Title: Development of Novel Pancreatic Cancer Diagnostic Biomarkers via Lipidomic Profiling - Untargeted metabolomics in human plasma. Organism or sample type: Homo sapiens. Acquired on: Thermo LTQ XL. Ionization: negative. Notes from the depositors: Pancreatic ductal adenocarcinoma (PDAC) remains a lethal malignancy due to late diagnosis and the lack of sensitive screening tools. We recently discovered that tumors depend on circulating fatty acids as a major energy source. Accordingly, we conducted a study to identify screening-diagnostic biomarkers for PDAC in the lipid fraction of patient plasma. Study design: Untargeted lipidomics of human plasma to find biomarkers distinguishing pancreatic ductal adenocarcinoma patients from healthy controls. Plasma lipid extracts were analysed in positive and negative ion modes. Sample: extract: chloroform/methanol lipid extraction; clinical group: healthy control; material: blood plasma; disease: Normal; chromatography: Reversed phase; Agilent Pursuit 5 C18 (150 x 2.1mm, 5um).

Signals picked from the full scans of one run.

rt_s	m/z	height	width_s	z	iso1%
227	588.3	3.5e5	4	1	30
227	500.3	1.2e5	3	-	-
229	295.2	1.3e5	4	-	-
230	564.3	1.0e6	5	1	26
230	554.3	8.9e4	4	-	-
231	285.2	2.5e5	32	-	-
231	476.3	1.7e5	4	-	-
231	201.1	9.8e4	52	-	-
231	215.2	7.0e4	11	-	-
232	173.1	1.6e5	95	-	-
232	325.3	6.4e4	11	-	-
235	379.2	1.9e5	4	-	-
235	369.2	6.2e4	2	-	-
239	566.3	8.5e4	2	-	-
239	145.1	6.7e4	4	-	-
239	590.3	6.3e4	2	-	-
242	480.3	4.1e4	3	-	-
243	540.3	3.4e6	6	1	28
243	452.3	1.9e5	4	-	-
244	530.3	1.4e5	13	-	-
246	339.2	1.7e6	4	1	24
247	297.2	3.0e5	5	-	-
248	215.2	6.7e4	10	-	-
248	566.3	8.7e5	6	1	32
248	313.3	2.6e5	6	-	-
249	173.1	1.6e5	14	-	-
249	187.1	9.9e4	9	-	-
249	556.3	8.5e4	3	-	-
250	301.2	2.3e5	4	-	-
250	243.2	8.3e4	16	-	-
250	201.1	8.3e4	14	-	-
250	325.3	8.1e4	15	-	-
250	299.3	2.7e5	14	-	-
250	229.2	1.0e5	17	-	-
250	257.2	9.8e4	22	-	-
251	271.2	9.0e5	4	1	17
251	311.3	7.2e4	11	-	-
254	436.3	6.9e4	2	-	-
256	524.3	7.3e4	4	-	-
256	187.1	7.2e4	5	-	-
257	103.0	9.5e4	16	-	-
257	360.3	1.3e5	3	-	-
257	554.3	1.1e5	7	-	-
259	175.0	7.2e4	4	-	-
259	249.0	1.1e5	5	-	-
259	253.2	1.1e5	2	-	-
259	353.3	7.4e4	11	-	-
259	314.3	7.1e4	8	-	-
260	465.3	1.2e5	7	-	-
261	367.3	9.4e4	3	-	-
261	363.2	9.5e5	4	1	23
261	365.2	2.9e5	4	-	-
261	395.2	1.4e5	4	-	-
262	327.2	1.7e6	5	1	25
262	283.2	9.4e4	2	-	-
264	659.5	1.7e5	7	1	38
264	229.2	7.3e4	2	-	-
265	303.2	3.0e5	4	-	-
267	349.3	1.3e6	3	1	20
267	351.3	4.0e5	3	-	-
267	249.0	1.3e5	3	-	-
268	113.0	7.5e5	20	-	-
268	359.3	4.0e5	3	-	-
268	479.4	2.0e5	4	-	-
268	181.0	1.7e5	6	-	-
268	341.3	4.3e5	4	1	22
269	313.3	3.7e5	23	-	-
269	299.3	3.5e5	4	-	-
269	325.3	9.8e4	5	-	-
269	279.2	6.5e5	4	-	-
269	327.3	3.9e5	12	-	-
269	339.3	1.1e5	6	-	-
270	367.3	9.9e4	5	-	-
271	257.2	1.1e5	12	-	-
271	480.3	2.0e5	3	-	-
271	329.2	1.6e5	3	-	-
271	243.2	8.0e4	12	-	-
272	568.4	1.3e6	5	1	31
272	558.3	8.8e4	3	-	-
272	187.1	8.0e4	7	-	-
272	250.1	7.2e4	6	-	-
274	201.1	8.2e4	9	-	-
276	465.3	1.0e6	7	1	27
276	173.1	1.4e5	10	-	-
276	229.2	1.0e5	11	-	-
276	187.1	9.3e4	9	-	-
276	215.2	6.7e4	9	-	-
276	493.4	8.7e4	9	-	-
279	103.0	7.4e4	5	-	-
280	299.3	2.9e5	7	-	-
283	355.3	3.9e5	17	1	27
283	369.3	2.7e5	4	-	-
283	255.2	4.1e5	3	-	-
284	313.3	2.2e5	10	-	-
284	381.3	1.4e5	10	-	-
284	339.3	1.4e5	9	-	-
284	367.3	1.4e5	10	-	-
284	353.3	1.4e5	10	-	-
284	160.8	1.1e5	5	-	-
284	507.4	1.1e5	6	-	-
285	325.3	1.2e5	6	-	-
285	162.8	1.1e5	5	-	-
285	271.2	9.7e4	17	-	-
285	328.3	8.8e4	6	-	-
288	473.3	1.4e5	2	-	-
289	281.2	1.6e6	3	1	18
289	341.3	4.8e5	11	1	21
289	383.4	2.3e5	11	-	-
289	395.3	1.0e5	5	-	-
289	113.0	9.3e5	14	-	-
289	397.4	1.1e5	10	-	-
289	370.3	8.3e4	3	-	-
290	181.0	2.3e5	13	-	-
290	297.2	1.4e5	3	-	-
290	317.2	1.2e5	5	-	-
290	249.0	1.9e5	12	-	-
291	334.3	1.2e5	2	-	-
292	393.3	1.6e5	4	-	-
293	187.1	7.1e4	5	-	-
293	243.2	6.1e4	2	-	-
293	139.0	5.5e4	2	-	-
298	377.3	1.5e6	5	1	21
298	379.3	4.9e5	5	1	20
298	387.3	2.7e5	5	-	-
298	404.3	1.9e5	5	-	-
299	346.2	3.9e5	4	1	17
299	564.3	3.1e5	4	1	35
299	103.0	1.0e5	25	-	-
302	213.0	5.0e4	13	-	-
304	187.1	7.4e4	13	-	-
305	173.1	1.1e5	22	-	-
305	91.0	6.1e4	17	-	-
305	229.2	8.0e4	24	-	-
305	201.1	7.1e4	22	-	-
305	215.2	5.6e4	14	-	-
306	250.1	5.1e4	11	-	-
310	201.1	5.1e4	3	-	-
314	405.3	4.6e4	3	-	-
314	419.3	4.5e4	4	-	-
317	397.4	1.7e5	19	-	-
317	411.4	1.2e5	17	-	-
317	341.3	9.4e4	23	-	-
317	283.3	1.3e5	5	-	-
318	139.0	8.6e4	23	-	-
318	381.3	6.1e4	7	-	-
318	409.4	5.2e4	3	-	-
320	372.3	1.9e5	4	-	-
320	353.3	9.7e4	5	-	-
321	201.1	7.8e4	3	-	-
321	215.1	6.4e4	46	-	-
324	173.1	1.3e5	10	-	-
324	229.2	1.1e5	9	-	-
324	243.2	1.1e5	12	-	-
324	187.1	1.0e5	11	-	-
324	201.1	1.0e5	6	-	-
324	257.2	1.0e5	14	-	-
324	299.3	8.9e4	30	-	-
324	285.2	8.9e4	31	-	-
324	271.2	8.3e4	16	-	-
324	313.3	7.4e4	31	-	-
324	243.2	7.3e4	74	-	-
324	425.4	5.7e4	15	-	-
325	369.3	1.7e5	16	-	-
325	215.2	8.2e4	8	-	-
329	187.1	9.0e4	50	-	-
334	165.0	4.7e4	22	-	-
334	91.0	5.3e4	14	-	-
334	447.4	3.9e4	10	-	-
337	885.5	7.0e4	10	1	51
337	419.3	4.4e4	12	-	-
337	405.3	4.2e4	7	-	-
345	355.3	5.2e4	7	-	-
347	425.4	3.4e4	23	-	-
348	117.0	3.6e4	7	-	-
356	249.0	4.0e4	16	-	-
362	293.2	3.6e4	39	-	-
363	173.1	9.2e4	37	-	-
363	719.5	7.7e4	7	-	-
363	643.6	6.9e4	6	-	-
363	313.3	4.2e4	50	-	-
363	327.3	3.6e4	45	-	-
363	341.3	3.4e4	22	-	-
366	271.2	5.5e4	48	-	-
369	745.5	9.6e4	8	1	46
372	425.4	2.9e4	3	-	-
373	173.1	1.1e5	19	-	-
373	243.2	5.9e4	16	-	-
375	215.2	5.2e4	14	-	-
379	249.0	2.9e4	9	-	-
382	733.5	4.2e4	5	-	-
386	173.1	1.1e5	3	-	-
386	201.1	7.2e4	16	-	-
386	215.2	4.9e4	14	-	-
386	383.4	2.9e4	3	-	-
387	243.2	5.3e4	13	-	-
387	159.1	5.2e4	40	-	-
387	131.1	2.6e4	16	-	-
388	173.1	1.3e5	11	-	-
388	201.1	5.9e4	11	-	-
389	145.1	4.9e4	40	-	-
389	91.0	4.2e4	61	-	-
389	800.5	2.8e4	3	-	-
389	138.0	3.7e4	33	-	-
391	824.5	5.1e4	9	1	49
399	737.5	1.3e4	6	-	-
402	747.6	2.6e5	8	1	44
409	850.6	8.9e4	8	1	47
411	773.6	1.3e4	4	-	-
413	776.5	1.5e4	5	-	-
415	582.5	1.6e4	5	-	-
418	826.6	1.1e5	7	1	48
422	852.6	1.3e4	7	-	-
427	802.6	1.4e5	11	1	45
427	155.0	9.7e3	7	-	-
427	250.1	1.4e5	33	-	-
430	251.1	2.0e4	31	-	-
433	138.0	2.5e4	6	-	-
433	131.1	1.7e4	8	-	-
434	187.1	4.0e4	9	-	-
434	215.2	3.0e4	12	-	-
435	229.2	3.5e4	14	-	-
435	285.2	2.4e4	10	-	-
435	239.1	1.9e4	34	-	-
435	293.2	1.8e4	5	-	-
439	313.3	2.3e4	9	-	-
441	722.5	2.1e5	6	1	46
441	772.5	5.0e4	4	-	-
441	439.4	3.4e4	8	-	-
443	367.4	2.5e4	4	-	-
443	437.4	3.6e4	8	-	-
445	113.0	8.4e5	8	-	-
445	395.4	6.3e4	10	-	-
445	409.4	5.2e4	10	-	-
445	828.6	4.8e4	19	-	-
446	381.4	5.7e4	9	-	-
446	243.2	4.1e4	23	-	-
446	313.3	3.7e4	9	-	-
446	748.5	1.6e5	6	1	49
446	423.4	4.6e4	10	-	-
446	285.2	4.3e4	10	-	-
446	327.3	3.9e4	16	-	-
446	341.3	3.9e4	16	-	-
446	355.3	3.4e4	13	-	-
446	187.1	3.3e4	27	-	-
446	453.4	3.0e4	6	-	-
446	383.4	2.8e4	8	-	-
446	369.3	2.7e4	11	-	-
447	299.3	4.5e4	17	-	-
447	271.2	4.3e4	12	-	-
447	257.2	4.3e4	20	-	-
447	243.2	4.0e4	21	-	-
447	201.1	2.8e4	5	-	-
447	215.2	2.7e4	6	-	-
450	285.2	3.8e4	10	-	-
450	293.2	2.4e4	8	-	-
451	229.2	4.7e4	21	-	-
451	201.1	4.6e4	10	-	-
452	187.1	4.8e4	11	-	-
453	215.2	3.4e4	11	-	-
456	775.6	6.5e4	7	1	42
456	138.0	3.3e4	10	-	-
460	778.6	1.5e4	3	-	-
462	878.6	2.9e4	8	1	51
466	804.6	1.3e5	10	1	42
469	155.0	1.0e4	7	-	-
474	313.3	1.4e4	11	-	-
475	854.6	5.1e4	10	1	53
478	327.3	1.3e4	6	-	-
483	250.1	1.6e5	49	1	13
484	830.6	1.0e5	14	1	50
489	239.1	1.9e4	46	-	-
493	138.0	3.2e4	133	-	-
494	173.1	9.1e4	9	-	-
494	201.1	4.6e4	10	-	-
498	173.1	1.0e5	4	-	-
498	243.2	4.5e4	16	-	-
498	215.2	4.3e4	12	-	-
498	181.0	2.3e4	8	-	-
501	215.2	4.7e4	8	-	-
501	341.3	2.2e4	16	-	-
505	750.5	2.9e4	5	-	-
508	201.1	4.8e4	3	-	-
508	239.1	1.8e4	9	-	-
509	856.6	3.1e4	9	-	-
518	327.3	2.6e4	50	-	-
519	173.1	1.3e5	26	-	-
519	145.1	4.8e4	51	-	-
519	341.3	2.4e4	12	-	-
519	201.1	6.4e4	29	-	-
522	215.2	5.1e4	32	-	-
522	181.0	3.7e4	25	-	-
522	293.2	2.7e4	48	-	-
522	131.1	2.6e4	74	-	-
522	157.0	2.2e4	7	-	-
522	187.1	7.8e4	49	-	-
522	243.2	5.1e4	37	-	-
522	103.0	2.6e4	13	-	-
523	159.1	4.8e4	47	-	-
527	173.1	9.7e4	11	-	-
530	803.6	4.0e4	10	1	48
540	159.0	2.4e4	8	-	-
541	832.6	3.3e4	13	-	-
541	829.6	2.5e4	16	-	-
542	91.0	2.5e4	22	-	-
542	239.1	1.7e4	14	-	-
542	855.7	3.2e4	14	1	50
542	251.1	1.7e4	11	-	-
548	159.1	2.8e4	8	-	-
555	327.3	2.8e4	33	-	-
556	201.1	6.3e4	8	-	-
559	159.1	4.1e4	26	-	-
559	243.2	5.3e4	8	-	-
565	157.0	2.9e4	28	-	-
571	201.1	6.1e4	14	-	-
572	243.2	5.2e4	11	-	-
578	243.2	4.6e4	4	-	-
582	243.2	5.4e4	5	-	-
588	243.2	5.8e4	9	-	-
588	159.1	3.9e4	31	-	-
594	201.1	6.6e4	24	-	-
595	113.0	4.0e5	65	-	-
595	229.2	7.0e4	68	-	-
595	181.0	6.9e4	58	-	-
595	243.2	5.3e4	6	-	-
595	103.0	5.3e4	59	-	-
595	215.2	5.1e4	23	-	-
595	271.2	4.5e4	68	-	-
595	130.0	4.2e4	52	-	-
595	187.1	4.2e4	67	-	-
595	157.0	2.9e4	29	-	-
599	175.0	3.4e4	54	-	-
600	249.0	4.8e4	57	-	-
608	243.2	5.1e4	5	-	-
611	173.1	1.1e5	70	-	-
611	201.1	6.1e4	12	-	-
611	257.2	6.0e4	66	-	-
612	159.1	4.1e4	21	-	-
612	293.2	3.2e4	67	-	-
621	857.7	5.6e4	16	1	56
621	831.7	3.4e4	14	1	46
627	131.1	1.6e4	5	-	-
633	243.2	5.4e4	5	-	-
634	201.1	7.0e4	7	-	-
634	257.2	5.9e4	147	-	-
634	215.2	5.3e4	44	-	-
634	285.2	4.4e4	149	-	-
634	299.3	3.9e4	148	-	-
634	313.3	3.4e4	147	-	-
634	293.2	2.7e4	80	-	-
634	327.3	2.6e4	19	-	-
634	341.3	2.4e4	12	-	-
638	201.1	5.5e4	19	-	-
645	656.6	2.5e4	5	-	-
646	682.6	3.6e4	9	-	-
646	692.6	3.2e4	7	-	-
657	201.1	5.3e4	4	-	-
658	243.2	4.9e4	4	-	-
660	327.3	2.5e4	19	-	-
665	139.0	2.9e4	29	-	-
665	157.0	2.6e4	26	-	-
678	243.2	4.8e4	6	-	-
678	215.2	4.0e4	15	-	-
678	327.3	2.3e4	10	-	-
683	243.2	5.1e4	9	-	-
683	201.1	5.1e4	15	-	-
693	243.2	5.3e4	10	-	-
693	215.2	4.5e4	339	-	-
693	187.1	4.1e4	150	-	-
693	327.3	2.9e4	17	-	-
707	670.6	3.1e4	10	-	-
711	293.2	2.5e4	9	-	-
714	170.9	2.1e4	5	-	-
718	238.9	3.6e4	47	-	-
725	105.0	3.0e4	46	-	-
725	293.2	2.6e4	4	-	-
734	243.2	4.8e4	52	-	-
734	139.0	3.5e4	59	-	-
735	327.3	2.6e4	31	-	-
748	201.1	6.0e4	331	-	-
749	243.2	5.1e4	52	-	-
752	159.1	3.0e4	35	-	-
752	327.3	2.8e4	23	-	-
752	293.2	2.5e4	32	-	-
770	170.9	2.2e4	6	-	-
770	157.0	2.1e4	7	-	-
771	684.6	3.4e4	12	-	-
774	227.0	2.1e4	9	-	-
796	159.1	3.1e4	24	-	-
811	187.1	5.7e4	30	-	-
811	227.0	2.7e4	6	-	-
812	159.1	2.7e4	5	-	-
819	243.2	5.1e4	50	-	-
819	313.3	3.2e4	102	-	-
819	316.9	3.1e4	11	-	-
838	159.1	3.0e4	9	-	-
839	187.1	5.5e4	16	-	-
864	249.0	8.8e4	255	-	-
864	187.1	5.3e4	37	-	-
864	243.2	4.8e4	7	-	-
864	316.9	3.1e4	23	-	-
